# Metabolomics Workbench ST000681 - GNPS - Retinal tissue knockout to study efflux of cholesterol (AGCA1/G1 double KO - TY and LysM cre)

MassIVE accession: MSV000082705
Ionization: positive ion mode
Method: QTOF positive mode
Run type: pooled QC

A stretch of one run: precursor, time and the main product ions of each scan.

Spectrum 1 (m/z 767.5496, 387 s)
124.999 [2.7];
184.073 [100.0];
185.076 [22.6];
480.342 [2.1];
526.330 [3.0];
527.335 [5.3];
601.523 [4.8];
625.521 [2.0];
626.525 [28.3];
742.578 [7.3];
765.134 [6.7]

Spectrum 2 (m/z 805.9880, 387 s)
184.073 [47.5];
185.076 [7.6];
527.339 [2.7];
601.518 [2.1];
623.498 [11.5];
626.525 [7.9];
747.494 [13.3];
767.581 [100.0];
784.585 [3.1]

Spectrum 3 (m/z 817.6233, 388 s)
184.072 [31.1];
185.077 [3.5];
623.502 [10.2];
734.571 [5.6];
747.495 [12.2];
759.571 [13.9];
767.576 [20.4];
806.571 [100.0];
810.603 [2.8]

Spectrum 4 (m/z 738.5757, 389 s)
184.073 [34.1];
185.076 [10.7];
186.077 [5.9];
736.580 [100.0];
738.581 [18.3]

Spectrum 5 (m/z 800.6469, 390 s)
184.073 [44.1];
580.542 [4.0];
742.579 [75.9];
796.590 [100.0]

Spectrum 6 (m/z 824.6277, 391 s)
184.073 [54.7];
185.076 [7.5];
186.078 [3.2];
742.578 [100.0];
766.578 [66.3];
768.607 [2.4];
790.577 [2.2];
796.589 [40.6];
800.616 [76.7];
810.604 [3.5]

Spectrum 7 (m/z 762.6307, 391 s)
125.000 [2.5];
184.073 [100.0];
185.076 [24.1];
186.078 [10.7];
760.167 [4.6];
760.591 [27.2]

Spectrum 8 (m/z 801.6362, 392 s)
184.073 [23.4];
579.533 [7.5];
637.522 [14.1];
743.581 [14.1];
772.588 [100.0];
778.561 [23.8];
784.548 [2.0]

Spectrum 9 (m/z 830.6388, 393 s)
184.074 [33.6];
760.589 [69.0];
772.588 [10.1];
818.612 [100.0]

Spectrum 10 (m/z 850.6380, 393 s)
184.074 [22.5];
760.586 [70.2];
772.588 [30.3];
792.593 [37.4];
818.613 [100.0];
830.564 [15.7];
830.679 [28.8]

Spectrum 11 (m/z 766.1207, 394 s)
184.073 [48.5];
341.305 [3.6];
581.544 [2.8];
625.521 [100.0];
707.506 [3.1];
739.610 [2.1];
757.625 [55.6]

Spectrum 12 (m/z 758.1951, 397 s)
124.999 [2.3];
184.073 [100.0];
185.076 [14.1];
387.291 [3.3];
609.528 [21.0];
740.617 [3.3];
745.607 [28.6];
750.549 [29.6];
756.208 [2.9]
